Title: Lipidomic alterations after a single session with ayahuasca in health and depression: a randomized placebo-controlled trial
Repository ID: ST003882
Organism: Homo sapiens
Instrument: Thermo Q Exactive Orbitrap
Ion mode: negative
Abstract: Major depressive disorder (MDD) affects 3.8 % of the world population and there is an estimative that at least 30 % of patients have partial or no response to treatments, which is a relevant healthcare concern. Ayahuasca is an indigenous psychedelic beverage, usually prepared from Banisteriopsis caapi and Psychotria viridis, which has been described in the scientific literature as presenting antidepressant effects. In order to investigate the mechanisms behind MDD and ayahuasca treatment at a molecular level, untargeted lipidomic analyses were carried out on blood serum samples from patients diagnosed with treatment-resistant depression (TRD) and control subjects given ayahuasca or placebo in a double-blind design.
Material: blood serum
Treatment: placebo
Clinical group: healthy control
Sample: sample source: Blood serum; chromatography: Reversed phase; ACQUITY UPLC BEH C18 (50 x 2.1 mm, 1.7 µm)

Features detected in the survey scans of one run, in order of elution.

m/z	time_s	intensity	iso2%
839.5741	554	1.5e5	-
336.9099	554	1.3e5	-
112.9824	554	1.2e5	-
336.9521	554	1.2e5	-
417.2503	554	9.4e4	-
141.0112	555	2.7e5	-
946.5797	555	2.5e5	-
586.3344	555	2.4e5	-
687.3093	555	1.3e5	-
486.3104	555	1.1e5	-
639.5686	555	3.1e5	-
492.2473	555	1.6e5	-
173.0455	555	1.2e5	-
156.0050	555	1.2e5	-
227.0924	555	1.1e5	-
360.0170	556	2.0e5	-
168.0197	556	1.9e5	-
156.9442	556	1.5e5	-
299.1865	556	1.5e5	-
479.3058	556	1.5e5	-
748.3313	556	1.3e5	-
327.2541	556	1.3e5	-
333.1557	556	1.3e5	-
178.0955	556	1.2e5	-
495.3182	556	1.1e5	-
183.0331	557	1.8e5	-
301.0109	557	1.1e5	-
354.0139	558	1.9e5	-
415.2338	558	1.7e5	-
803.2621	558	1.9e5	-
845.6099	558	1.6e5	-
776.6145	558	1.5e5	-
173.1183	558	1.4e5	-
428.9155	558	1.3e5	-
341.1965	558	1.2e5	-
802.2650	558	1.2e5	-
765.3408	558	9.3e4	-
465.0454	559	2.6e5	-
156.9985	559	2.0e5	-
867.5882	559	1.9e5	-
299.1499	559	1.9e5	-
227.1290	559	1.6e5	-
403.1970	559	1.4e5	-
113.0609	559	1.3e5	-
243.1602	559	1.3e5	-
361.0120	559	1.3e5	-
642.2635	559	1.2e5	-
390.2953	559	1.1e5	-
159.1027	559	9.7e4	-
677.2914	559	9.3e4	-
141.0119	560	2.6e5	-
200.9452	560	2.1e5	-
640.5713	560	1.5e5	-
283.1917	560	1.3e5	-
148.9702	560	1.2e5	-
241.1810	560	1.2e5	-
361.1871	560	1.2e5	-
512.3284	560	1.1e5	-
445.2438	560	1.2e5	-
204.0264	560	1.1e5	-
264.9464	560	9.7e4	-
213.0258	561	3.5e5	-
217.0886	561	1.7e5	-
301.1656	561	1.5e5	-
317.1971	561	1.4e5	-
141.0244	561	1.1e5	-
149.0607	561	1.0e5	-
890.5917	562	1.8e5	-
743.2957	562	1.5e5	-
503.2862	562	1.1e5	-
231.0874	562	9.9e4	-
892.6066	563	2.1e5	-
123.9020	563	2.0e5	-
345.1556	563	1.3e5	-
226.1451	563	1.2e5	-
165.0409	563	1.1e5	-
187.1341	563	1.1e5	-
454.2923	563	1.7e5	-
276.9429	563	1.2e5	-
137.0275	564	4.2e5	-
215.1290	564	1.5e5	-
484.2646	564	1.4e5	-
194.9280	564	1.2e5	-
401.1820	564	1.1e5	-
171.0200	564	9.8e4	-
216.9886	565	1.7e5	-
486.3103	565	1.6e5	-
465.0346	565	1.5e5	-
314.9155	565	1.4e5	-
285.2073	565	1.3e5	-
690.3660	565	1.1e5	-
845.6102	565	9.6e4	-
276.9314	565	1.8e5	-
192.1394	565	1.5e5	-
178.1238	565	1.5e5	-
403.2337	565	1.4e5	-
442.9800	565	1.3e5	-
140.9723	565	1.2e5	-
215.1654	565	1.2e5	-
227.1291	565	1.1e5	-
